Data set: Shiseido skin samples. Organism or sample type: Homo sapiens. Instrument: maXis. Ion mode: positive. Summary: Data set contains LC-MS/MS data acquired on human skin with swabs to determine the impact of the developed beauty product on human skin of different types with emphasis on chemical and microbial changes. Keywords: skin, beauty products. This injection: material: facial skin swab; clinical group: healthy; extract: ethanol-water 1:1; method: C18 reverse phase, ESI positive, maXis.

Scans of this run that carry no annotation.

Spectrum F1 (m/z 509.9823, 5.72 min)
mass/charge,norm. int.
89.059,253
117.094,283
161.116,318
381.164,356
425.248,285
451.474,315
498.490,871
502.764,258
507.485,999
507.998,258

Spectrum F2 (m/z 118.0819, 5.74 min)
mass/charge,norm. int.
118.033,203
118.087,999
118.351,52

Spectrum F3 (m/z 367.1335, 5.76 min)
mass/charge,norm. int.
225.150,229
243.164,551
255.155,219
259.160,235
261.178,369
271.209,241
287.194,999
289.224,283
305.198,285
349.128,386

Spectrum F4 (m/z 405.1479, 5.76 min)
mass/charge,norm. int.
240.983,455
288.885,655
303.164,971
320.170,492
350.866,525
358.970,455
367.864,818
368.163,562
369.142,548
385.154,999

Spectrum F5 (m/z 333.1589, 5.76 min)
mass/charge,norm. int.
213.096,70
253.213,999
254.217,237
271.197,75
285.127,66
290.160,106
313.181,68
314.154,89
314.201,92
331.194,185

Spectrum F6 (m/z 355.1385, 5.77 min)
mass/charge,norm. int.
101.021,609
142.937,999
254.211,489
278.095,461
293.213,559
326.664,687
331.184,517
335.176,623
335.220,602
353.177,496

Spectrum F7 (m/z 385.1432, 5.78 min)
mass/charge,norm. int.
225.153,176
241.145,123
243.165,166
269.178,179
287.188,590
288.194,117
305.200,390
349.138,230
367.144,999
369.145,136

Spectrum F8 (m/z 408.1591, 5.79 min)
mass/charge,norm. int.
225.160,469
243.157,365
287.190,865
303.159,655
342.823,324
353.139,551
367.143,651
385.159,651
390.173,307
406.167,999

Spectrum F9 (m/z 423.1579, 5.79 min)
mass/charge,norm. int.
222.970,136
240.983,195
252.140,136
356.914,163
369.138,311
387.156,186
405.166,999
406.161,381
421.129,125
421.362,157

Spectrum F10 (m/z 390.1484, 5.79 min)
mass/charge,norm. int.
217.105,333
269.245,836
292.102,321
311.220,442
355.152,451
367.149,999
369.149,433
385.152,609
385.177,431
386.168,459

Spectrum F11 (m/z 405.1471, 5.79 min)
mass/charge,norm. int.
207.085,488
277.004,425
277.169,385
288.188,385
303.162,610
351.134,767
367.138,744
369.141,539
385.158,995
387.151,999

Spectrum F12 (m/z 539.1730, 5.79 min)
mass/charge,norm. int.
107.073,600
113.135,718
125.095,518
299.873,572
404.489,572
419.836,470
421.254,470
496.238,551
507.493,999
518.999,562

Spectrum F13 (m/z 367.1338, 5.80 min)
mass/charge,norm. int.
243.159,433
261.171,599
269.170,298
279.181,354
287.190,999
288.195,344
305.198,758
323.211,209
336.878,182
356.029,166

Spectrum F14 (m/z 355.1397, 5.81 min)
mass/charge,norm. int.
137.062,588
142.939,680
160.951,531
169.048,552
190.081,716
195.145,475
266.143,709
289.003,545
335.189,999
353.218,694

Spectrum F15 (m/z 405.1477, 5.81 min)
mass/charge,norm. int.
107.079,525
277.938,474
303.166,999
307.159,575
309.205,614
315.849,485
335.152,591
376.196,463
383.116,642
385.157,999

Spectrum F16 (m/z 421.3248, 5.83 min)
mass/charge,norm. int.
126.048,209
136.071,196
296.302,369
297.291,207
351.132,202
363.342,200
364.333,238
369.146,209
378.145,238
405.167,999

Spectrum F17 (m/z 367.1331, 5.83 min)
mass/charge,norm. int.
225.888,356
261.173,999
277.164,845
287.190,821
287.222,360
305.194,922
308.294,352
334.166,327
345.025,392
350.135,327

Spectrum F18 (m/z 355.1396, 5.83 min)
mass/charge,norm. int.
142.934,999
197.151,492
221.117,582
257.168,656
280.885,932
330.788,701
335.171,694
336.906,544
343.123,492
353.180,604

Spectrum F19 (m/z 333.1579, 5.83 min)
mass/charge,norm. int.
198.091,239
236.869,186
253.213,999
254.220,469
313.181,135
315.190,152
323.116,202
323.178,193
331.196,147
331.332,172

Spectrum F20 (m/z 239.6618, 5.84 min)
mass/charge,norm. int.
214.932,255
219.155,999
220.960,264
228.159,706
229.766,76
237.169,716

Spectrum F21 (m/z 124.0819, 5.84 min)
mass/charge,norm. int.
123.090,400
124.039,235
124.086,999

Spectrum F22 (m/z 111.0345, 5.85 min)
mass/charge,norm. int.
88.019,999
93.001,303
93.869,109
97.028,737
100.034,52
109.036,367

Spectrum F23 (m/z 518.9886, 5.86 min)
mass/charge,norm. int.
95.009,301
182.986,245
202.110,275
268.901,265
271.911,262
336.325,280
463.002,289
507.501,999
507.991,294
517.325,865

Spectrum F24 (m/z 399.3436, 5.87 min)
mass/charge,norm. int.
296.294,999
297.299,157

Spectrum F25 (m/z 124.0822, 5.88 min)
mass/charge,norm. int.
86.954,189
112.792,37
124.086,999

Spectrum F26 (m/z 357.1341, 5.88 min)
mass/charge,norm. int.
79.019,683
128.137,999
226.896,973
251.903,973
302.173,798
314.205,946
343.105,727
351.117,815
355.153,859
355.297,710

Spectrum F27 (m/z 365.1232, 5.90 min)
mass/charge,norm. int.
173.135,865
179.074,999
251.081,634
265.173,673
270.923,711
279.092,721
282.326,624
286.150,682
348.148,740
363.191,682

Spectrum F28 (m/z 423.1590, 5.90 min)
mass/charge,norm. int.
145.096,116
163.114,112
351.136,161
352.133,120
363.344,93
387.161,306
405.160,999
405.413,96
406.161,408
421.335,100

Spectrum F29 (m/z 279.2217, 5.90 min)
mass/charge,norm. int.
93.070,568
95.084,999
111.073,412
123.116,769
151.115,394
163.107,715
164.149,399
177.163,518
187.148,390
209.155,371

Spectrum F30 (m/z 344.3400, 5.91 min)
mass/charge,norm. int.
105.031,127
163.075,999
163.146,106
164.078,191
226.863,145
239.139,109
240.226,164
293.900,98
315.003,124
329.198,102
